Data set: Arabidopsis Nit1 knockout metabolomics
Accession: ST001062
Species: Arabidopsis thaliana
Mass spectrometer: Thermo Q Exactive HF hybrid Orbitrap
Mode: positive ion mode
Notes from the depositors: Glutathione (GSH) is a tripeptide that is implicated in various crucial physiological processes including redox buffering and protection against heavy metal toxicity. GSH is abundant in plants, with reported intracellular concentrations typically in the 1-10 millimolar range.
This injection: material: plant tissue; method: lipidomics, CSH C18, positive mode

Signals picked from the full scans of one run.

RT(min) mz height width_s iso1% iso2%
0.58 244.1910 7.0e5 2 - -
0.58 281.1521 5.9e5 2 - -
0.59 279.0936 3.1e6 2 23 -
0.59 291.1957 1.4e6 2 18 -
0.59 272.2223 1.4e6 2 - -
0.59 181.1224 1.2e6 2 13 -
0.59 237.0693 6.1e5 2 - -
0.59 254.2116 5.9e5 2 - -
0.61 255.1593 8.0e5 2 - -
0.61 272.1859 7.4e5 2 - -
0.62 229.0685 7.1e5 2 - -
0.63 415.2118 1.3e6 2 28 -
0.63 343.2958 1.1e6 1 - -
0.63 460.2697 1.0e6 2 28 -
0.63 432.2382 6.7e5 2 - -
0.65 225.1962 3.6e6 2 12 -
0.65 275.2008 3.1e6 2 - -
0.65 340.2485 2.8e6 2 20 -
0.65 368.2798 1.6e6 2 24 -
0.65 257.1902 1.5e6 2 17 -
0.65 329.0054 9.2e5 2 - -
0.65 327.0082 8.9e5 2 - -
0.66 1049.0757 5.1e6 2 113 -
0.66 1049.8272 4.1e6 2 6 -
0.66 1048.8253 2.3e6 2 - -
0.66 1052.5803 5.8e5 3 113 -
0.67 1052.8295 7.6e5 3 71 -
0.68 271.1694 1.8e6 2 18 -
0.68 271.1443 1.3e6 2 - -
0.68 419.2406 6.5e5 2 - -
0.68 435.2146 6.1e5 2 - -
0.69 453.1677 1.4e6 2 28 -
0.69 437.1937 1.1e6 2 - -
0.69 502.3166 6.8e5 2 - -
0.70 256.2274 8.9e5 3 13 -
0.73 428.3850 1.1e6 2 - -
0.73 363.2621 1.1e6 2 - -
0.73 343.2270 6.8e5 3 28 -
0.74 214.2523 1.6e6 2 - -
0.74 359.1832 1.3e6 4 18 -
0.74 337.2012 1.1e6 2 23 -
0.74 382.2590 1.1e6 3 - -
0.74 272.2585 9.4e5 2 - -
0.75 460.2697 3.9e6 2 26 -
0.75 378.2906 2.3e6 1 22 -
0.75 432.2383 9.1e5 2 35 -
0.75 509.2725 8.4e5 3 - -
0.75 301.2165 8.1e5 1 - -
0.75 230.2480 7.2e5 1 - -
0.75 358.2955 7.0e5 2 - -
0.75 1052.8212 5.9e5 1 69 -
0.75 383.2599 5.7e5 2 - -
0.75 615.4052 5.7e5 2 48 28
0.75 435.2897 5.5e5 4 32 -
0.75 295.2270 5.3e5 1 - -
0.75 451.2849 5.3e5 2 30 -
0.76 149.0235 2.8e6 16 - -
0.76 181.1224 1.2e6 2 11 -
0.76 213.1490 9.5e5 1 - -
0.76 373.2529 6.5e5 1 27 -
0.77 350.2545 9.0e5 4 23 19
0.80 331.2171 5.5e5 6 29 -
0.88 322.2379 8.0e5 3 21 -
0.88 294.2067 5.6e5 4 17 -
0.88 599.4102 9.5e5 5 45 12
0.88 221.1174 9.0e5 3 13 -
0.88 279.1018 6.9e5 3 17 -
0.88 277.1801 5.8e5 4 - -
0.90 244.2275 5.4e5 5 19 -
0.91 518.3250 7.8e5 7 30 5
0.95 316.2849 5.3e5 5 22 -
0.96 327.2322 9.1e5 4 26 -
0.98 304.3002 1.1e6 4 28 -
0.99 294.2067 1.4e6 3 20 -
0.99 200.2010 9.1e5 3 11 -
1.01 308.2562 4.0e6 4 18 2
1.01 268.2637 3.1e6 4 17 -
1.01 267.1858 2.0e6 7 11 -
1.01 480.3535 1.1e6 2 24 -
1.03 141.0005 3.1e6 37 7 -
1.03 163.1330 1.4e6 43 - -
1.04 422.3743 8.5e5 4 - -
1.05 267.1725 1.2e6 3 11 -
1.06 520.3403 1.7e6 3 34 6
1.08 383.2583 1.1e6 3 26 -
1.09 271.2270 7.9e5 7 23 -
1.11 358.2015 4.2e6 3 23 2
1.11 335.1255 2.2e6 3 21 -
1.11 351.0996 6.0e5 2 14 -
1.12 318.3004 1.8e6 4 19 -
1.12 600.4134 9.9e5 8 - -
1.14 520.3402 1.8e6 3 32 6
1.15 268.1939 2.2e6 3 - -
1.15 277.2165 8.9e5 3 18 -
1.15 184.0997 8.5e5 3 14 -
1.15 466.2932 8.4e5 3 29 -
1.15 340.2841 6.0e5 5 23 -
1.16 295.2271 1.0e6 3 21 -
1.19 444.3087 5.8e5 3 30 -
1.20 409.2740 2.4e6 4 34 5
